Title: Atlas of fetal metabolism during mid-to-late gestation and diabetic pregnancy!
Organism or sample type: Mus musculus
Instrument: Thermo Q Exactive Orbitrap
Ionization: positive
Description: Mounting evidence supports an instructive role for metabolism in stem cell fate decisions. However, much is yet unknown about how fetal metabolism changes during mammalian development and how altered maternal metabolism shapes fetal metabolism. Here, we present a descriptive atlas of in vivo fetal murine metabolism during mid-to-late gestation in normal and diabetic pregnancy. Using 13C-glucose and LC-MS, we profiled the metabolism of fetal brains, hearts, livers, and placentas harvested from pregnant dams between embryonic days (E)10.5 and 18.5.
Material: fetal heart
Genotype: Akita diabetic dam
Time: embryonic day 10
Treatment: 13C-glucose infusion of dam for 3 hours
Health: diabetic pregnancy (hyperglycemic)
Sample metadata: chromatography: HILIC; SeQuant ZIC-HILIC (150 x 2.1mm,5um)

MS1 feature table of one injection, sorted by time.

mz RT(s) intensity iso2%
438.3795 1367 1.3e4 -
166.9753 1367 1.1e4 -
279.1595 1370 2.1e5 -
432.2388 1370 1.3e5 -
212.0915 1370 1.1e5 -
415.2121 1370 7.7e4 -
288.2538 1370 6.0e4 -
212.0144 1370 4.5e4 -
318.3007 1370 4.3e4 -
262.2382 1370 4.1e4 -
339.2647 1370 4.0e4 -
346.9823 1370 3.7e4 -
332.2799 1370 3.3e4 -
304.2486 1370 3.2e4 -
284.1972 1370 2.9e4 -
374.9038 1370 2.7e4 -
293.2227 1370 2.6e4 -
418.8939 1370 2.6e4 -
378.9010 1370 2.5e4 -
258.2067 1370 2.4e4 -
316.2850 1370 2.0e4 -
394.3533 1370 1.8e4 -
313.1906 1370 1.6e4 -
306.3006 1370 1.6e4 -
294.2069 1370 1.6e4 -
299.2586 1370 1.5e4 -
545.9999 1370 1.5e4 -
310.2015 1370 1.5e4 -
331.0028 1370 1.5e4 -
227.2008 1370 1.5e4 -
350.3269 1370 1.4e4 -
327.2282 1370 1.3e4 -
428.2761 1370 1.2e4 -
482.4056 1370 1.2e4 -
346.3321 1370 1.1e4 -
311.9452 1370 1.1e4 -
283.2636 1370 1.1e4 -
239.1284 1370 1.0e4 -
126.0531 1370 9.3e3 -
424.3638 1370 9.1e3 -
264.2536 1370 9.0e3 -
408.3691 1370 8.9e3 -
241.2169 1370 8.0e3 -
202.0691 1370 7.0e3 -
278.2119 1374 1.8e5 -
149.0237 1374 1.4e5 -
295.2385 1374 1.0e5 -
250.0514 1374 8.3e4 9
258.2432 1374 6.5e4 -
212.0848 1374 4.7e4 -
222.1494 1374 4.4e4 -
209.0693 1374 4.4e4 -
256.0593 1374 4.2e4 -
212.0641 1374 4.0e4 -
235.0808 1374 3.3e4 -
212.1322 1374 3.0e4 -
213.0948 1374 2.9e4 -
375.9378 1374 2.8e4 -
315.2534 1374 2.5e4 -
230.2118 1374 2.1e4 -
166.0867 1374 2.0e4 -
267.2069 1374 1.9e4 -
373.9456 1374 1.9e4 -
186.1493 1374 1.9e4 -
246.1968 1374 1.8e4 -
353.2667 1374 1.8e4 -
316.1888 1374 1.8e4 -
161.0965 1374 1.7e4 -
353.2075 1374 1.7e4 -
381.2979 1374 1.6e4 -
268.1911 1374 1.6e4 -
286.2746 1374 1.5e4 -
177.1278 1374 1.5e4 -
257.2226 1374 1.3e4 -
260.2224 1374 1.3e4 -
240.1963 1374 1.3e4 -
212.1170 1374 1.3e4 -
249.1857 1374 1.2e4 -
212.1095 1374 1.2e4 -
283.2020 1374 1.2e4 -
255.2324 1374 1.2e4 -
348.3112 1374 1.2e4 -
328.2026 1374 1.2e4 -
232.1912 1374 9.7e3 -
221.0176 1374 9.6e3 -
223.1696 1374 9.4e3 -
276.1807 1374 9.1e3 -
204.1600 1374 9.1e3 -
212.0788 1374 8.6e3 -
541.0444 1374 8.6e3 -
399.2514 1374 8.5e3 -
344.0350 1374 7.6e3 -
234.2070 1374 7.4e3 -
286.2382 1374 6.9e3 -
280.9841 1374 6.9e3 -
344.3165 1374 6.8e3 -
228.1963 1377 1.1e5 -
238.1805 1377 8.3e4 -
158.1543 1377 7.5e4 -
224.2013 1377 6.6e4 -
117.0704 1377 6.3e4 -
210.1859 1377 5.0e4 -
272.2589 1377 4.9e4 -
330.1704 1377 4.7e4 -
225.1965 1377 4.2e4 -
212.1060 1377 3.4e4 -
214.1805 1377 3.4e4 -
405.2002 1377 3.3e4 -
244.2275 1377 3.1e4 -
200.1650 1377 3.1e4 -
406.2230 1377 2.9e4 -
231.1167 1377 2.4e4 -
216.1963 1377 2.4e4 -
330.2179 1377 2.2e4 -
300.2901 1377 2.1e4 -
297.1602 1377 2.1e4 -
423.2498 1377 2.0e4 -
452.8817 1377 2.0e4 -
198.1858 1377 1.9e4 -
370.9825 1377 1.9e4 -
234.1857 1377 1.9e4 -
212.1376 1377 1.7e4 -
261.1601 1377 1.6e4 -
156.1387 1377 1.6e4 -
318.9392 1377 1.5e4 -
299.3060 1377 1.5e4 -
211.1699 1377 1.5e4 -
269.1861 1377 1.3e4 -
680.4812 1377 1.3e4 -
174.1493 1377 1.3e4 -
265.1915 1377 1.3e4 -
91.0544 1377 1.3e4 -
146.1178 1377 1.3e4 -
91.0550 1377 1.3e4 -
219.0993 1377 1.2e4 -
315.1501 1377 1.2e4 -
162.1129 1377 1.2e4 -
194.1545 1377 1.2e4 -
170.1544 1377 1.1e4 -
296.0520 1377 1.0e4 -
209.1653 1377 9.9e3 -
388.2124 1377 9.6e3 -
208.1701 1377 9.3e3 -
230.1180 1377 9.2e3 -
163.0757 1377 9.0e3 -
179.1070 1377 8.5e3 -
218.9366 1377 7.4e3 -
237.1965 1380 1.8e5 -
249.1965 1380 1.7e5 -
250.1806 1380 9.5e4 -
256.2638 1380 8.2e4 -
228.2327 1380 6.3e4 -
236.0740 1380 5.5e4 -
200.2014 1380 5.3e4 -
172.1699 1380 4.8e4 -
220.1700 1380 4.5e4 -
212.1278 1380 4.4e4 -
212.0605 1380 4.3e4 -
223.1809 1380 3.8e4 -
222.1855 1380 3.2e4 -
186.1857 1380 3.0e4 -
214.2171 1380 2.1e4 -
433.3574 1380 2.0e4 -
144.1386 1380 1.8e4 -
242.2481 1380 1.8e4 -
338.3421 1380 1.7e4 -
241.0862 1380 1.7e4 -
212.0337 1380 1.5e4 -
264.2074 1380 1.5e4 -
212.0734 1380 1.3e4 -
154.1230 1380 1.3e4 -
113.1079 1380 1.3e4 -
263.2122 1380 1.2e4 -
218.1543 1380 1.2e4 -
193.1705 1380 1.2e4 -
335.1580 1380 1.2e4 -
284.2951 1380 1.2e4 -
236.1648 1380 1.1e4 -
266.1867 1380 9.9e3 -
270.2796 1380 8.5e3 -
278.9035 1380 8.1e3 -
176.1075 1380 7.9e3 -
111.0923 1380 7.7e3 -
115.1235 1380 7.5e3 -
130.9669 1380 7.0e3 -
115.0759 1380 6.0e3 -
220.1335 1384 5.5e4 -
169.1339 1384 3.1e4 -
190.9577 1384 3.1e4 -
400.8879 1384 2.8e4 -
180.1022 1384 2.5e4 -
236.2013 1384 2.5e4 -
245.2016 1384 2.0e4 -
313.9835 1384 1.7e4 -
226.1229 1384 1.6e4 -
122.0969 1384 1.3e4 -
162.0917 1384 1.1e4 -
208.1813 1384 1.1e4 -
261.1963 1384 9.2e3 -
179.1182 1384 8.3e3 -
616.1773 1384 7.1e3 -
125.1077 1384 6.6e3 -
188.9580 1387 2.9e4 -
158.0967 1387 2.6e4 -
181.1702 1387 2.3e4 -
195.1860 1387 2.3e4 -
139.1233 1387 1.7e4 -
250.9880 1387 1.3e4 -
136.0760 1387 1.1e4 -
167.1547 1387 8.6e3 -
313.3214 1387 8.2e3 -
150.0916 1387 6.8e3 -
285.2904 1387 6.0e3 -
246.2430 1391 2.0e5 -
274.2742 1391 1.5e5 -
218.2117 1391 7.3e4 -
198.0917 1391 1.6e4 -
183.0809 1391 1.2e4 -
226.1596 1391 1.0e4 -
219.1494 1391 1.0e4 -
195.1135 1391 6.3e3 -
147.1130 1391 5.7e3 -
175.1193 1391 4.7e3 -
137.0712 1391 4.5e3 -
122.0605 1394 7.6e4 -
144.0811 1394 1.7e4 -
184.1699 1394 1.7e4 -
234.0914 1394 5.5e3 -
117.1391 1394 4.7e3 -
138.0665 1398 2.0e4 -
198.0556 1398 7.9e3 -
614.5723 1398 7.3e3 -
147.0555 1398 4.9e3 -
474.8937 1398 4.6e3 -
212.0114 1401 2.5e4 -
186.9528 1401 6.5e3 -
642.6035 1401 4.8e3 -
136.1123 1405 8.9e3 -
298.3471 1408 6.3e3 -
151.0327 1412 6.5e3 -
270.3155 1412 6.3e3 -
196.0132 1419 7.6e3 -
171.1070 1419 3.7e3 -
242.2843 1423 2.0e4 -
212.1189 1423 5.1e3 -
207.0180 1423 5.1e3 -
213.1961 1423 4.2e3 -
181.9973 1426 4.8e3 -
214.2531 1430 1.7e4 -
214.9839 1430 6.3e3 -
500.8902 1430 4.8e3 -
193.0023 1434 3.3e4 -
210.0286 1434 5.4e3 -
518.9011 1434 4.6e3 -
202.9638 1434 4.3e3 -
194.9977 1441 1.4e4 -
169.0022 1441 5.4e3 -
376.3422 1445 4.9e3 -
244.2636 1445 4.2e3 -
212.0155 1448 1.7e4 -
194.1542 1448 6.8e3 -
495.9350 1448 6.0e3 -
536.1656 1456 3.7e3 -
513.9456 1459 5.1e3 -
215.2118 1459 4.0e3 -
251.1278 1474 4.8e3 -
227.1642 1474 4.3e3 -
209.1538 1474 4.1e3 -
257.2222 1477 4.3e3 -
287.2219 1477 3.7e3 -
230.2114 1481 3.7e3 -
258.2794 1485 5.0e3 -
149.0600 1485 4.3e3 -
161.1175 1492 4.0e3 -
247.2268 1492 3.9e3 -
122.0969 1492 3.7e3 -
164.1366 1499 4.4e3 -
204.1600 1499 4.1e3 -
223.1693 1499 4.0e3 -
309.1811 1499 3.9e3 -
231.1591 1499 3.8e3 -
234.1855 1499 3.8e3 -
331.1864 1499 3.7e3 -
304.3001 1503 1.7e4 -
241.1449 1503 3.8e3 -
230.2481 1506 5.8e4 -
212.1171 1506 7.4e3 -
268.1908 1506 4.7e3 -
409.2448 1514 8.2e3 -
239.1291 1514 4.8e3 -
242.2842 1514 4.6e3 -
240.1359 1514 4.0e3 -
268.1041 1514 3.8e3 -
171.1069 1517 5.6e3 -
212.1797 1525 2.4e4 -
171.1207 1525 7.1e3 -
135.1171 1525 5.9e3 -
361.1758 1525 4.2e3 -
230.1309 1525 4.1e3 -
194.1543 1528 8.8e3 -
88.0585 1528 3.7e3 -
212.1383 1532 1.1e4 -
171.1055 1532 6.1e3 -
171.1433 1532 5.1e3 -
324.1443 1532 4.7e3 -
79.0406 1532 4.7e3 -
243.1956 1532 4.4e3 -
208.1630 1532 4.3e3 -
212.1763 1535 3.4e4 -
228.2688 1535 1.0e4 -
380.3372 1535 4.6e3 -
202.2168 1539 3.3e4 -
247.2270 1539 4.2e3 -
319.1666 1542 4.5e3 -
212.0559 1546 1.2e4 -
170.0816 1546 4.3e3 -
141.0661 1546 3.9e3 -
201.1489 1546 3.7e3 -
212.0153 1549 2.5e4 -
194.1293 1553 4.8e3 -
468.3896 1553 4.7e3 -
285.1810 1553 4.0e3 -
331.1735 1553 3.9e3 -
212.1345 1557 7.9e3 -
224.1287 1560 3.7e3 -
154.1229 1564 3.9e3 -
200.2375 1567 8.2e3 -
158.1906 1571 2.4e4 -
214.2169 1571 9.4e3 -
104.0992 1571 4.0e3 -
212.1277 1575 3.0e4 -
213.1961 1575 6.9e3 -
174.1855 1575 6.6e3 -
187.2252 1575 5.4e3 -
214.9839 1578 4.6e3 -
245.2111 1578 3.8e3 -
212.0605 1582 2.7e4 -
186.2220 1585 4.0e4 -
171.0887 1585 1.1e4 -
171.1206 1585 6.9e3 -
241.1449 1585 4.2e3 -
113.0603 1585 3.9e3 -
193.1438 1585 3.9e3 -
196.1336 1589 4.2e3 -
129.0662 1589 3.9e3 -
232.1910 1589 3.8e3 -
478.0292 1592 4.8e3 -
223.1693 1592 4.1e3 -
135.1172 1596 4.7e3 -
324.1444 1596 4.6e3 -
218.2120 1596 3.7e3 -
212.1367 1599 1.4e4 -
538.0132 1603 4.8e3 -
318.9390 1606 4.6e3 -
251.1280 1606 3.8e3 -
302.1389 1610 3.9e3 -
212.0525 1613 1.4e4 -
361.1757 1613 3.8e3 -
212.1301 1617 3.5e4 -
171.1743 1617 8.5e3 -
104.0829 1617 4.5e3 -
331.1864 1617 4.3e3 -
212.0562 1620 1.4e4 -
212.1396 1620 1.1e4 -
79.0298 1620 4.6e3 -
366.9175 1620 4.1e3 -
260.1495 1620 3.9e3 -
212.0634 1624 3.4e4 -
171.0900 1624 9.6e3 -
171.1210 1624 7.2e3 -
243.1957 1624 4.4e3 -
104.0431 1624 3.8e3 -
82.0533 1624 3.7e3 -
216.2326 1627 1.0e4 -
250.1053 1627 4.0e3 -
88.0585 1627 3.8e3 -
118.1009 1631 3.8e3 -
205.1187 1641 4.0e3 -
180.1134 1641 3.9e3 -
128.0710 1649 4.3e3 -
131.1628 1659 4.1e3 -
